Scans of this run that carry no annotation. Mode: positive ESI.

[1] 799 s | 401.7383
strong (>30%): 367.194 401.739
medium (5-30%): 136.931 184.072 368.198 371.247 380.252 389.258 389.756
weak (<5%): 118.920 119.017 127.008 154.938 179.973 185.078 191.040 192.956 197.982 219.070 295.190 369.198 370.251 371.190 371.747 372.244 372.742 379.251 379.756 380.756 381.247 385.208 388.260 388.759 390.256 390.752 392.237

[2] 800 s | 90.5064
strong (>30%): 87.004 88.003
medium (5-30%): 77.999 78.999 82.997
weak (<5%): 74.973 79.017 79.993 86.947 88.068 89.001

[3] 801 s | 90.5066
strong (>30%): 87.004 88.004
medium (5-30%): 77.999 78.999 82.996 89.000
weak (<5%): 79.019 79.998

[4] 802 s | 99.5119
strong (>30%): 78.000 79.996 87.003 88.004 89.003 96.009 97.009 97.030 98.003
medium (5-30%): 82.995 90.007 90.949 94.978

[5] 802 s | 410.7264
strong (>30%): 341.178 371.266 383.166
medium (5-30%): 86.096 95.083 140.981 163.012 180.959 184.071 201.036 213.955 226.940 228.939 239.233 243.065 271.982 278.066 313.209 340.219 340.717 342.181 345.175 362.261 371.769 380.272 381.159 382.171 384.170 385.176
weak (<5%): 109.099 169.020 176.999 183.925 189.012 240.037 249.043

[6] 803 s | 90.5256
strong (>30%): 87.004
medium (5-30%): 77.999 78.998 82.995 88.003 88.021
weak (<5%): 79.016 83.995 87.928 89.002

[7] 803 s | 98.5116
strong (>30%): 77.998 87.003 88.004 89.003 96.009 97.010
medium (5-30%): 79.004 86.010 94.908

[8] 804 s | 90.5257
strong (>30%): 77.999 87.003
medium (5-30%): 78.999 82.996 88.004 88.024
weak (<5%): 77.014 78.979 79.015 79.079 84.994 89.000

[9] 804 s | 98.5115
strong (>30%): 77.999 87.005 88.007 96.009 97.009
medium (5-30%): 79.995 86.005 87.033 88.022 89.994 90.945 95.015

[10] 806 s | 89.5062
strong (>30%): 87.004
medium (5-30%): 77.000 77.999 78.997 79.017 82.996 86.006
weak (<5%): 81.997 84.071 87.050 88.004

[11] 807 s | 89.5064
strong (>30%): 77.998 87.003
medium (5-30%): 86.006
weak (<5%): 75.000 77.000 77.019 82.994

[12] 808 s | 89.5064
strong (>30%): 77.999 87.003
medium (5-30%): 82.997 86.006
weak (<5%): 77.001 82.981 87.029 88.004

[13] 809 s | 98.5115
strong (>30%): 87.003 96.009
medium (5-30%): 77.002 77.038 77.996 78.999 79.992 82.995 86.005 90.009 95.002 95.031 97.009
weak (<5%): 89.964 90.944 95.985

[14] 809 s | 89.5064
strong (>30%): 87.004
medium (5-30%): 77.001 77.998 82.996 86.006
weak (<5%): 79.018 88.004

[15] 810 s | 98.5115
strong (>30%): 87.003 96.009
medium (5-30%): 77.999 79.002 86.004 89.961 97.010
weak (<5%): 76.999 82.989 87.084 88.004 88.951 90.945 90.986

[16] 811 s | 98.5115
strong (>30%): 87.003 96.008
medium (5-30%): 77.998 82.995 86.005 88.006 97.006
weak (<5%): 77.001 78.997 87.992 90.006 91.010 95.013

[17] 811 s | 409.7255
strong (>30%): 383.167
medium (5-30%): 105.074 146.987 149.002 178.981 185.049 192.909 196.852 209.029 213.950 237.987 249.046 280.046 333.124 341.180 342.178 371.264 371.764 376.038 381.149 382.173 383.117 384.166 385.175 388.735 409.727
weak (<5%): 91.056 229.908 266.156 285.041 302.881 310.036 338.964 353.361 363.156 385.374

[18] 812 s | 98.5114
strong (>30%): 77.998 87.005 96.008
medium (5-30%): 82.997 85.021 86.007 86.041 88.006 89.964 90.011 90.944 97.010
weak (<5%): 79.016 82.005 86.973 88.953 95.009

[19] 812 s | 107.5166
strong (>30%): 75.008 77.001 81.999 84.015 86.005 87.003 88.023
medium (5-30%): 79.003 88.981

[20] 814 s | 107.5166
strong (>30%): 86.007
medium (5-30%): 78.000 90.019 97.111 97.854

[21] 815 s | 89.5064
strong (>30%): 77.998 87.004
medium (5-30%): 82.996 86.007
weak (<5%): 77.001 81.998

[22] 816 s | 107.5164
strong (>30%): 77.004 78.000 81.998 84.015 86.006 95.010 96.009 97.951 99.005 105.031

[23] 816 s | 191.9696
strong (>30%): 107.932 150.936 168.946
medium (5-30%): 100.988 114.947 120.079 128.965 128.992 130.965 131.949 132.957 136.047 136.964 142.949 144.977 147.000 147.992 148.991 149.010 149.961 150.020 154.072 155.972 156.004 157.974 158.940 164.986 165.987 167.980 168.011 173.957 174.008 174.976 178.910 181.969 188.958

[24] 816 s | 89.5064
strong (>30%): 77.998 87.004
medium (5-30%): 82.996 86.006
weak (<5%): 76.999 88.006

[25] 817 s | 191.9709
strong (>30%): 132.923 132.958 150.937 155.975 173.958 191.971
medium (5-30%): 113.962 114.953 115.977 116.958 124.971 128.012 131.947 141.958 142.920 142.956 145.973 146.972 146.994 148.990 149.942 149.969 150.965 157.986 159.035 159.966 162.955 165.976 168.898 168.943 171.822 173.098 174.980 183.019 185.929 188.992

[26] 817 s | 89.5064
strong (>30%): 77.999 87.004
medium (5-30%): 82.997 86.007
weak (<5%): 76.999 88.004

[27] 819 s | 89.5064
strong (>30%): 77.999 87.003
medium (5-30%): 82.996 86.006
weak (<5%): 77.000 88.005

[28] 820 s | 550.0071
strong (>30%): 526.991
medium (5-30%): 115.958 133.971 367.340 373.812 413.475 483.812 487.404 517.987 520.031 525.988 527.494 527.996 538.500
weak (<5%): 113.965 116.960 215.970 270.909 298.846 339.947 348.842 357.325 383.896 386.793 387.830 408.860 422.901 433.945 438.351 443.288 466.917 467.185 482.992 484.858 526.796 537.992

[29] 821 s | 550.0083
strong (>30%): 526.992
medium (5-30%): 115.958 116.965 133.970 247.936 488.186 526.495 527.491 536.977 538.494 539.508
weak (<5%): 74.932 84.044 184.959 185.949 207.918 298.311 317.935 322.825 323.876 336.792 344.890 410.060 438.320 452.934 454.837 454.923 457.540 475.903 488.837 494.020 520.072 527.290 538.016 538.994 540.502

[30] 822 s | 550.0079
strong (>30%): 526.994
medium (5-30%): 115.960 133.969 250.911 400.272 453.941 517.995 526.000 527.488 527.531 527.993 538.505 539.000
weak (<5%): 227.925 232.919 248.913 259.939 290.174 295.909 319.939 333.888 342.958 362.421 443.894 456.405 461.997 471.468 473.905 485.223 486.860 503.919 526.512 526.895 537.982 540.524 548.272

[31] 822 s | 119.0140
strong (>30%): 90.903 108.014
medium (5-30%): 76.933 86.942 92.012 94.942 95.010 98.011 99.009 104.938 107.016 108.957 110.985 111.967 111.982 113.962 119.011

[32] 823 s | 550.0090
strong (>30%): 115.959 526.993 527.493
medium (5-30%): 74.934 113.966 133.972 517.987 525.986 528.488 537.502 538.501
weak (<5%): 127.958 210.870 229.926 244.917 246.837 294.356 325.845 338.397 395.899 397.882 402.923 415.853 419.857 450.349 451.945 462.489 473.813 477.114 486.778 487.885 500.515 528.996 536.998 539.004 539.502

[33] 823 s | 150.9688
strong (>30%): 126.971 140.952
medium (5-30%): 90.904 92.974 96.934 104.009 108.960 110.962 111.978 113.937 113.964 117.936 122.962 128.021 128.984 129.961 131.934 132.002 139.979 141.950 143.102 144.988 145.951 146.973 147.001
weak (<5%): 132.956

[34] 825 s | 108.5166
strong (>30%): 77.999 87.004
medium (5-30%): 77.000 82.997 86.007 96.009 99.012 99.947
weak (<5%): 86.956 89.008 95.013 97.951 100.940 104.017 105.014

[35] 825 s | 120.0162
strong (>30%): 108.014 112.980
medium (5-30%): 77.998 82.062 89.951 91.942 97.013 97.956 99.010 103.053 109.022 111.966 113.963 114.978 118.020
weak (<5%): 109.887

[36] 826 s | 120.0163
strong (>30%): 108.013 111.969 113.960
medium (5-30%): 77.998 89.965 96.010 98.026 99.009 99.033 99.997 100.946 107.023 109.015 112.975 114.960 118.016
weak (<5%): 92.900

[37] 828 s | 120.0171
strong (>30%): 108.015 111.968
medium (5-30%): 74.952 87.005 88.021 97.005 99.009 109.012 112.979 113.964
weak (<5%): 77.996 114.020 118.011

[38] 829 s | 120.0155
strong (>30%): 108.014
medium (5-30%): 75.912 97.009 97.953 99.008 99.954 100.044 108.038 111.967 112.978 113.965 114.959 115.963 117.011 118.017
weak (<5%): 90.904 105.955

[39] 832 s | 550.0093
strong (>30%): 526.992
medium (5-30%): 115.959 133.970 525.998 527.491 527.991 538.498
weak (<5%): 95.009 116.959 134.973 151.978 229.921 263.956 330.356 342.846 398.845 402.741 451.154 451.787 452.943 476.345 485.794 486.285 486.371 493.472 498.866 507.350 515.981 517.989 518.485 519.132 519.353 526.500 528.496 539.002 547.284

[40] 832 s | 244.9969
strong (>30%): 131.947 132.956 149.960 156.983 157.962 158.977 175.977 176.983 193.987 202.978 203.974 221.980
medium (5-30%): 102.966 122.091 128.951 129.957 133.972 140.989 142.953 144.998 151.023 161.979 163.096 167.972 172.978 190.868 192.932 197.938 204.977 205.016 207.875 221.889 222.973 228.965 236.857 238.960

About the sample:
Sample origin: Mus musculus
Acquired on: maXis
Project: CalTech murine model autism study
MassIVE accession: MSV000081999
